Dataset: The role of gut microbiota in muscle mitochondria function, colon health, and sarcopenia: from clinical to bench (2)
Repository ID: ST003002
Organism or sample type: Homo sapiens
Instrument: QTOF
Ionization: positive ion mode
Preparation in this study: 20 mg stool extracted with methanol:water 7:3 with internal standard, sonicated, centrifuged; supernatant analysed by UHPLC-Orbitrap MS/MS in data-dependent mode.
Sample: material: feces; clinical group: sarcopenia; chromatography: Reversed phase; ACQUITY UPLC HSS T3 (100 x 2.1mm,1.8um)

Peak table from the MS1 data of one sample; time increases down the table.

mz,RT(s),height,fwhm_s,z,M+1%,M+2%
144.081,143,7.6e2,4,-,-,-
133.086,143,7.5e2,2,-,-,-
132.081,143,6.9e2,2,-,-,-
89.060,143,5.6e2,2,-,-,-
197.102,144,6.9e2,3,-,-,-
208.155,144,4.1e2,2,-,-,-
123.080,144,3.5e2,9,-,-,-
95.085,144,2.8e2,6,-,-,-
146.117,144,8.7e2,5,-,-,-
185.012,144,8.0e2,3,-,-,-
111.044,144,4.8e2,11,-,-,-
93.069,144,3.5e2,6,-,-,-
171.032,145,1.7e3,3,-,-,-
153.023,145,1.3e3,3,-,-,-
231.054,145,1.2e3,3,-,-,-
322.212,145,8.9e2,4,-,-,-
115.075,145,7.8e2,3,-,-,-
177.049,145,7.6e2,2,-,-,-
69.070,145,7.6e2,3,-,-,-
246.018,145,7.1e2,3,-,-,-
99.044,145,6.2e2,2,-,-,-
228.008,145,4.9e2,2,-,-,-
56.966,145,4.4e2,23,-,-,-
212.059,145,4.2e2,2,-,-,-
253.036,145,3.5e2,2,-,-,-
125.059,145,2.3e2,3,-,-,-
222.087,145,6.8e2,3,-,-,-
152.071,145,5.7e2,3,-,-,-
555.203,145,5.1e2,8,-,-,-
86.061,146,1.2e3,3,-,-,-
209.127,146,1.5e3,3,-,-,-
118.065,146,8.0e2,5,-,-,-
119.073,146,6.6e2,3,-,-,-
91.055,146,5.2e2,5,-,-,-
759.322,146,5.2e2,7,-,-,-
296.203,146,5.1e2,3,-,-,-
179.070,146,3.7e2,10,-,-,-
298.015,146,3.7e2,2,-,-,-
137.060,146,3.6e2,5,-,-,-
347.124,147,6.1e2,2,-,-,-
213.043,147,5.9e2,2,-,-,-
293.185,147,4.9e2,3,-,-,-
107.967,147,2.8e2,4,-,-,-
279.207,147,5.7e2,2,-,-,-
263.139,147,4.7e2,3,-,-,-
319.135,147,3.3e2,3,-,-,-
259.939,148,3.1e2,11,-,-,-
96.961,148,2.8e2,2,-,-,-
237.160,148,4.1e2,3,-,-,-
311.160,148,2.6e2,5,-,-,-
181.072,149,1.9e3,3,-,-,-
126.037,149,1.1e3,3,-,-,-
231.120,149,3.5e2,4,-,-,-
227.175,149,9.6e2,3,-,-,-
321.154,149,4.4e2,3,-,-,-
192.138,150,6.0e2,4,-,-,-
241.106,150,4.4e2,32,-,-,-
74.932,150,3.5e2,6,-,-,-
323.196,150,5.6e2,4,-,-,-
103.123,150,5.5e2,4,-,-,-
209.163,150,4.9e2,6,-,-,-
234.124,150,3.8e2,3,-,-,-
295.165,151,3.9e2,3,-,-,-
222.148,151,3.5e2,3,-,-,-
393.152,151,5.9e2,4,-,-,-
372.222,151,5.3e2,4,-,-,-
260.067,151,3.8e2,2,-,-,-
167.070,151,2.8e2,4,-,-,-
337.185,152,1.4e3,5,-,-,-
196.095,152,1.2e3,4,-,-,-
174.112,152,1.1e3,2,-,-,-
303.170,152,9.7e2,5,-,-,-
81.070,152,8.0e2,50,-,-,-
98.962,152,3.6e2,5,-,-,-
243.121,152,3.5e2,3,-,-,-
69.515,152,3.2e2,2,-,-,-
143.070,152,7.8e2,5,-,-,-
141.007,152,3.2e2,8,-,-,-
115.956,152,3.1e2,8,-,-,-
127.075,153,8.1e2,34,-,-,-
286.144,153,5.4e2,3,-,-,-
272.233,153,3.5e2,2,-,-,-
165.091,153,2.8e2,4,-,-,-
151.075,153,9.2e2,42,-,-,-
467.210,153,4.5e2,3,-,-,-
107.967,153,3.2e2,2,-,-,-
264.159,154,1.2e3,3,-,-,-
190.050,154,9.6e2,4,-,-,-
211.058,154,4.9e2,2,-,-,-
212.102,154,4.6e2,2,-,-,-
120.081,154,3.6e2,2,-,-,-
265.155,154,8.9e2,4,-,-,-
295.116,154,3.5e2,10,-,-,-
56.966,154,3.2e2,7,-,-,-
153.979,154,2.9e2,8,-,-,-
209.078,155,8.2e2,32,-,-,-
114.066,155,3.8e2,7,-,-,-
200.139,155,3.5e2,2,-,-,-
215.090,155,2.8e2,6,-,-,-
169.086,155,8.9e2,11,-,-,-
191.023,155,3.5e2,20,-,-,-
83.050,155,3.3e2,12,-,-,-
211.095,156,1.1e3,32,-,-,-
326.037,156,5.4e2,2,-,-,-
305.111,156,4.9e2,2,-,-,-
181.061,156,4.4e2,2,-,-,-
156.101,156,4.1e2,2,-,-,-
114.092,156,1.8e3,3,-,-,-
265.117,156,1.1e3,3,-,-,-
238.108,156,6.8e2,3,-,-,-
260.089,156,4.2e2,2,-,-,-
314.180,157,1.4e3,3,-,-,-
297.154,157,7.4e2,3,-,-,-
227.078,157,4.0e2,2,-,-,-
210.075,157,3.9e2,2,-,-,-
342.023,157,3.6e2,3,-,-,-
285.141,157,2.7e2,3,-,-,-
245.186,157,1.4e3,3,-,-,-
96.962,157,2.9e2,11,-,-,-
235.095,157,2.8e2,3,-,-,-
214.108,158,4.6e2,3,-,-,-
185.116,158,3.1e2,6,-,-,-
197.117,158,7.6e2,10,-,-,-
210.113,158,5.0e2,3,-,-,-
126.999,159,3.9e2,29,-,-,-
155.070,159,1.0e3,5,-,-,-
200.023,159,3.1e2,3,-,-,-
246.080,160,9.2e2,2,-,-,-
437.141,160,4.3e2,3,-,-,-
416.212,160,9.9e2,3,-,-,-
183.112,160,5.1e2,5,-,-,-
252.159,161,5.2e2,3,-,-,-
205.106,161,4.7e2,3,-,-,-
111.044,161,4.6e2,47,-,-,-
273.160,161,5.2e2,2,-,-,-
214.086,161,5.1e2,2,-,-,-
130.065,161,4.3e2,11,-,-,-
460.276,162,6.7e2,3,-,-,-
86.061,162,6.0e2,5,-,-,-
81.033,162,5.6e2,69,-,-,-
307.202,162,4.5e2,6,-,-,-
74.932,162,4.3e2,25,-,-,-
98.962,162,3.9e2,6,-,-,-
141.006,162,3.1e2,9,-,-,-
158.018,162,2.7e2,4,-,-,-
115.955,162,2.5e2,4,-,-,-
295.165,162,8.1e2,3,-,-,-
327.021,162,4.5e2,2,-,-,-
97.029,162,4.0e2,3,-,-,-
222.172,163,1.5e3,4,-,-,-
223.142,163,1.2e3,2,-,-,-
309.180,163,3.8e2,6,-,-,-
145.134,163,7.0e2,3,-,-,-
171.101,163,5.4e2,19,-,-,-
314.175,164,1.2e3,3,-,-,-
359.228,164,3.2e2,3,-,-,-
197.124,164,8.6e2,2,-,-,-
146.060,164,6.9e2,3,-,-,-
597.271,164,4.4e2,22,-,-,-
338.967,164,4.0e2,34,-,-,-
179.154,164,2.8e2,3,-,-,-
260.103,165,6.2e2,3,-,-,-
265.154,165,5.2e2,5,-,-,-
371.264,165,5.2e2,2,-,-,-
378.181,165,3.7e2,5,-,-,-
179.107,165,3.6e2,7,-,-,-
165.132,165,3.2e2,2,-,-,-
152.034,165,1.4e3,3,-,-,-
169.083,165,1.1e3,12,-,-,-
134.024,165,4.4e2,2,-,-,-
210.113,166,8.0e2,2,-,-,-
120.081,166,7.9e2,3,-,-,-
322.212,166,5.1e2,6,-,-,-
170.064,166,4.4e2,2,-,-,-
283.114,166,2.9e2,10,-,-,-
188.073,166,1.3e3,2,-,-,-
180.102,166,5.7e2,3,-,-,-
79.055,166,5.0e2,58,-,-,-
155.107,166,4.8e2,47,-,-,-
241.154,166,3.5e2,7,-,-,-
174.113,167,1.9e3,19,-,-,-
251.090,167,6.9e2,26,-,-,-
259.165,167,6.8e2,3,-,-,-
281.147,167,4.7e2,3,-,-,-
184.097,167,4.4e2,2,-,-,-
269.141,167,3.0e2,3,-,-,-
300.264,167,5.5e2,3,-,-,-
329.109,167,4.5e2,2,-,-,-
107.049,167,2.8e2,4,-,-,-
173.165,168,4.8e2,3,-,-,-
125.060,168,2.3e2,4,-,-,-
335.170,168,9.2e2,4,-,-,-
164.070,168,5.2e2,3,-,-,-
156.139,168,4.0e2,2,-,-,-
465.193,169,8.2e2,5,-,-,-
300.191,169,7.5e2,3,-,-,-
237.110,169,6.3e2,37,-,-,-
196.060,169,4.7e2,3,-,-,-
102.091,169,3.6e2,2,-,-,-
332.217,169,3.4e2,2,-,-,-
345.213,169,3.1e2,2,-,-,-
135.081,169,2.8e2,9,-,-,-
310.146,169,1.3e3,3,1,26,-
201.069,169,1.2e3,3,-,-,-
253.105,169,8.7e2,53,-,-,-
197.117,169,7.4e2,19,-,-,-
255.121,169,6.1e2,51,-,-,-
277.157,169,3.8e2,3,-,-,-
318.202,169,3.8e2,3,-,-,-
165.131,169,2.9e2,9,-,-,-
214.108,170,1.5e3,2,-,-,-
182.081,170,7.7e2,3,-,-,-
597.235,170,5.8e2,3,-,-,-
252.123,170,5.4e2,2,-,-,-
241.105,170,4.8e2,19,-,-,-
71.050,170,3.8e2,20,-,-,-
256.191,170,1.6e3,5,-,-,-
322.212,170,6.1e2,2,-,-,-
142.976,171,1.4e3,134,-,-,-
229.097,171,1.1e3,5,-,-,-
233.128,171,5.6e2,3,-,-,-
247.108,171,4.7e2,4,-,-,-
331.950,171,3.8e2,21,-,-,-
83.050,171,3.3e2,5,-,-,-
245.186,171,1.7e3,4,-,-,-
130.159,171,1.7e3,4,-,-,-
363.162,171,1.7e3,3,-,-,-
358.206,171,1.3e3,3,-,-,-
295.115,171,8.2e2,4,-,-,-
239.137,171,6.4e2,6,-,-,-
302.207,171,5.9e2,7,-,-,-
259.939,171,3.6e2,24,-,-,-
56.966,171,3.3e2,5,-,-,-
141.006,171,3.2e2,3,-,-,-
153.091,172,1.3e3,55,-,-,-
201.103,172,5.1e2,3,-,-,-
227.083,172,4.2e2,4,-,-,-
165.054,172,4.0e2,3,-,-,-
126.022,172,3.8e2,16,-,-,-
188.069,172,3.7e2,3,-,-,-
288.191,172,3.2e2,2,-,-,-
213.112,173,8.6e2,27,-,-,-
291.145,173,6.3e2,3,-,-,-
247.144,173,5.7e2,3,-,-,-
137.060,173,5.2e2,42,-,-,-
174.964,173,3.1e2,8,-,-,-
365.157,173,1.7e3,2,-,-,-
199.091,173,5.2e2,6,-,-,-
199.181,174,5.2e2,3,-,-,-
367.159,174,4.1e2,3,-,-,-
193.084,174,7.0e2,54,-,-,-
296.135,175,1.7e3,3,-,-,-
159.993,175,5.7e2,99,-,-,-
262.981,175,4.7e2,45,-,-,-
71.049,175,3.9e2,8,-,-,-
197.079,175,3.2e2,6,-,-,-
234.133,176,1.7e3,3,-,-,-
256.116,176,1.0e3,3,-,-,-
195.101,176,9.6e2,47,-,-,-
303.134,176,7.9e2,4,-,-,-
201.069,176,5.1e2,2,-,-,-
107.966,176,4.2e2,24,-,-,-
141.005,176,2.8e2,7,-,-,-
144.081,176,1.5e3,4,-,-,-
155.070,176,1.3e3,3,-,-,-
217.098,176,8.3e2,3,-,-,-
430.227,176,5.5e2,2,-,-,-
613.264,176,5.2e2,2,-,-,-
84.045,176,5.1e2,2,-,-,-
181.085,176,4.6e2,39,-,-,-
331.165,176,3.3e2,2,-,-,-
125.059,176,3.0e2,9,-,-,-
95.049,177,8.5e2,54,-,-,-
427.156,177,6.1e2,2,-,-,-
348.123,177,5.7e2,3,-,-,-
207.148,177,5.4e2,3,-,-,-
87.044,177,4.6e2,49,-,-,-
187.180,177,4.0e2,5,-,-,-
263.139,177,3.9e2,21,-,-,-
239.137,177,6.7e2,5,-,-,-
191.154,177,6.6e2,8,-,-,-
72.081,177,4.4e2,26,-,-,-
71.953,177,3.8e2,18,-,-,-
184.098,177,2.7e2,2,-,-,-
206.048,178,5.0e2,2,-,-,-
240.986,178,4.1e2,4,-,-,-
166.087,178,3.8e2,2,-,-,-
243.121,178,3.4e2,3,-,-,-
170.081,178,2.6e2,5,-,-,-
183.101,178,8.6e2,22,-,-,-
302.186,179,1.2e3,3,-,-,-
225.111,179,1.1e3,7,-,-,-
158.979,179,7.9e2,3,-,-,-
164.996,179,5.3e2,2,-,-,-
111.080,179,5.1e2,35,-,-,-
107.049,179,3.4e2,7,-,-,-
148.076,179,1.1e3,3,-,-,-
336.228,179,1.1e3,4,-,-,-
213.111,179,9.0e2,17,-,-,-
265.105,179,7.5e2,10,-,-,-
141.091,179,6.8e2,46,-,-,-
148.039,179,6.7e2,16,-,-,-
260.176,179,5.6e2,3,-,-,-
193.170,179,3.4e2,5,-,-,-
135.081,179,3.1e2,5,-,-,-
86.061,179,2.9e2,11,-,-,-
225.074,179,2.8e2,2,-,-,-
245.186,180,1.8e3,4,-,-,-
328.186,180,3.8e2,2,-,-,-
196.096,180,3.5e2,3,-,-,-
316.186,180,1.8e3,3,1,35,-
358.221,180,7.9e2,3,-,-,-
238.107,180,5.6e2,2,-,-,-
273.217,180,4.5e2,2,-,-,-
345.237,180,4.4e2,4,-,-,-
199.096,180,2.7e2,4,-,-,-
237.074,180,2.6e2,5,-,-,-
273.180,181,7.7e2,3,-,-,-
126.091,181,7.4e2,2,-,-,-
83.085,181,3.1e2,3,-,-,-
113.096,182,1.5e3,4,-,-,-
99.044,182,9.3e2,46,-,-,-
235.095,182,3.5e2,31,-,-,-
229.063,182,1.1e3,3,-,-,-
207.078,182,8.9e2,3,-,-,-
613.266,182,7.0e2,2,-,-,-
84.045,183,9.5e2,3,-,-,-
264.070,183,7.8e2,3,-,-,-
95.085,183,7.6e2,9,-,-,-
113.986,183,6.9e2,3,-,-,-
283.065,183,6.2e2,4,-,-,-
430.228,183,5.7e2,2,-,-,-
217.155,183,4.6e2,5,-,-,-
299.196,183,3.5e2,2,-,-,-
146.117,183,3.1e2,3,-,-,-
271.114,183,3.0e2,5,-,-,-
91.055,183,6.4e2,5,-,-,-
303.074,183,6.1e2,3,-,-,-
309.131,183,5.4e2,19,-,-,-
305.046,183,4.3e2,3,-,-,-
402.233,184,1.2e3,3,-,-,-
407.188,184,8.9e2,3,-,-,-
180.066,184,6.6e2,2,-,-,-
77.039,184,5.7e2,12,-,-,-
611.250,184,5.3e2,4,-,-,-
214.086,184,1.1e3,3,-,-,-
371.227,185,1.6e3,2,-,-,-
409.183,185,1.4e3,2,-,-,-
168.081,185,1.3e3,4,-,-,-
144.081,185,9.6e2,5,-,-,-
169.079,185,8.6e2,4,-,-,-
168.033,185,6.1e2,2,-,-,-
157.087,185,4.1e2,3,-,-,-
122.964,185,3.0e2,2,-,-,-
186.091,185,8.9e2,3,-,-,-
143.073,185,7.7e2,3,-,-,-
156.080,185,5.9e2,3,-,-,-
130.065,185,4.5e2,8,-,-,-
187.027,185,4.3e2,2,-,-,-
284.995,185,3.4e2,2,-,-,-
243.018,185,3.4e2,2,-,-,-
187.122,185,2.6e2,2,-,-,-
127.006,186,1.3e3,3,-,-,-
312.144,186,7.1e2,3,-,-,-
275.139,186,7.1e2,3,-,-,-
201.992,186,4.8e2,2,-,-,-
125.059,186,2.9e2,4,-,-,-
194.154,186,6.9e2,4,-,-,-
283.112,186,3.4e2,10,-,-,-
180.102,187,1.1e3,3,-,-,-
479.209,187,4.4e2,5,-,-,-
176.988,187,2.9e2,5,-,-,-
307.201,187,8.2e2,3,-,-,-
171.101,187,6.9e2,13,-,-,-
251.126,187,5.1e2,24,-,-,-
273.124,187,4.2e2,2,-,-,-
149.096,187,4.0e2,21,-,-,-
74.932,187,4.0e2,15,-,-,-
271.115,187,3.3e2,2,-,-,-
141.006,187,2.6e2,2,-,-,-
207.101,188,1.2e3,16,-,-,-
107.049,188,4.6e2,13,-,-,-
137.096,188,4.5e2,28,-,-,-
311.146,188,4.4e2,21,-,-,-
281.099,188,3.2e2,4,-,-,-
365.173,188,8.2e2,2,-,-,-
109.064,188,6.6e2,40,-,-,-
169.123,188,5.0e2,15,-,-,-
188.128,189,1.3e3,3,-,-,-
235.110,189,9.6e2,2,-,-,-
210.111,189,7.5e2,3,-,-,-
229.068,189,5.7e2,3,-,-,-
85.065,189,4.3e2,48,-,-,-
71.953,189,3.6e2,10,-,-,-
67.054,189,2.6e2,4,-,-,-
253.143,189,4.7e2,24,-,-,-
211.133,190,8.2e2,21,-,-,-
259.939,190,3.8e2,19,-,-,-
405.285,190,3.7e2,3,-,-,-
107.967,190,3.5e2,14,-,-,-
